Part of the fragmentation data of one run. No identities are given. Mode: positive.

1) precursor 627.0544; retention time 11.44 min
217.017 155
239.000 1000
393.036 367
411.045 16
433.028 733
450.978 10
609.046 451
619.529 21
619.602 529
627.056 173

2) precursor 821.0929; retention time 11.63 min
217.018 93
239.000 526
393.037 781
411.047 16
433.029 819
450.979 14
609.047 1000
627.001 120
627.057 541
736.129 13
803.075 567
821.081 539

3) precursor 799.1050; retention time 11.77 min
217.018 524
393.037 27
411.048 1000
587.059 79
605.076 368
781.087 31
786.604 124
799.106 187

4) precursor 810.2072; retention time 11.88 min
184.073 51
557.165 24
579.536 112
616.178 1000
810.208 994

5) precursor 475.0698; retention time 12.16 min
195.036 138
196.038 74
197.040 45
217.018 82
237.083 115
238.086 117
239.000 1000
239.088 100
251.048 81
259.065 280
281.146 31
303.013 22
307.109 98
338.215 39
347.834 23
363.172 187
393.037 234
414.966 23
419.236 111
432.952 23
441.986 116
475.077 355

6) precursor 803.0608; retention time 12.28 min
217.018 32
377.062 23
393.037 1000
609.048 401

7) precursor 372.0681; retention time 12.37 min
116.968 91
117.971 34
134.978 21
160.018 19
184.856 91
192.896 31
195.036 970
196.039 1000
228.900 39
268.949 106
269.953 99
285.010 20
286.010 42
286.960 19
296.005 40
310.998 67
312.000 211
314.004 28
329.008 145
330.011 451
354.049 115
356.071 94

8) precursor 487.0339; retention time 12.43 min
146.873 51
148.889 26
195.036 10
232.983 49
250.994 72
269.004 123
287.015 22
324.907 37
342.918 111
360.929 86
384.965 19
402.976 11
427.012 331
445.020 1000
459.037 22
463.034 16
485.054 11
487.032 226

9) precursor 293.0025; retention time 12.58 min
128.954 17
146.873 763
148.889 527
149.022 27
164.883 19
166.899 63
172.987 20
184.910 17
190.999 11
193.019 32
211.038 44
217.018 22
226.957 24
232.983 309
235.067 52
237.111 29
250.994 470
251.149 15
269.005 1000
283.020 26
287.015 174
293.004 140

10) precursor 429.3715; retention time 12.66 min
149.096 18
163.111 32
165.091 249
177.090 22
191.107 25
193.020 31
193.056 63
195.036 273
205.122 38
217.017 26
219.139 16
235.068 45
237.082 27
268.951 25
311.000 40
329.008 87
353.045 17
359.028 30
371.055 508
371.249 25
411.366 17
429.374 1000

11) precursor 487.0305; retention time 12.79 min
146.873 75
148.889 47
232.983 96
239.000 185
250.993 120
269.004 165
287.014 23
321.003 64
324.907 72
342.918 154
360.929 110
384.965 22
402.974 11
404.993 13
426.910 11
427.011 591
445.023 1000
459.038 19
463.033 29
487.033 311

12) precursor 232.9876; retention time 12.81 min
59.063 23
62.984 29
98.975 20
146.873 1000
147.924 18
148.888 333
164.887 58
166.899 55
172.954 95
173.130 32
182.899 20
184.908 21
190.968 63
191.003 17
191.034 25
191.089 17
208.968 31
215.002 239
215.084 27
215.106 27
215.980 53
216.121 64

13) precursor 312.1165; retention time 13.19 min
58.068 49
59.062 16
59.076 42
76.077 12
118.086 1000
146.873 25
148.889 17
149.024 17
169.098 14
183.102 20
185.093 27
195.036 109
211.108 13
237.083 18
252.138 13
265.951 13
269.006 16
270.007 36
270.145 23
270.178 31
295.218 14
312.117 403

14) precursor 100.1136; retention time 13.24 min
53.042 38
55.058 1000
58.068 23
83.087 552
100.113 320

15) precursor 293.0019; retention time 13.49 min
146.873 777
148.889 601
164.885 22
166.899 80
172.941 18
174.938 19
190.934 23
208.139 20
209.116 20
226.956 20
232.984 362
235.073 27
237.114 19
250.910 24
250.940 24
250.994 471
268.157 19
269.005 1000
274.978 46
283.020 47
287.016 144
293.006 170

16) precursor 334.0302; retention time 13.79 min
146.873 396
148.889 446
166.900 46
190.937 10
208.945 23
226.957 17
232.984 445
250.994 623
268.163 11
268.943 18
269.005 1000
274.010 11
274.979 11
283.021 26
287.015 174
292.021 12
293.005 350
311.016 851
325.032 25
329.027 88
334.029 11

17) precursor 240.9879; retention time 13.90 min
54.989 30
71.954 50
98.976 1000
116.986 60
140.001 507
158.012 81
158.996 148
159.033 176
177.006 122
177.043 121
180.978 117
181.028 87
195.017 29
195.053 11
196.965 32
198.988 58
200.023 65
200.059 112
218.034 16
218.069 26

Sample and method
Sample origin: Mus musculus
This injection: time: 10.5 months of age; material: plasma; treatment: western diet (maternal); method: QTOF positive mode
Data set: Metabolomics Workbench ST000779 - GNPS - Lipidomics pilot project for mice exposure to bisphenol A and high fat diets
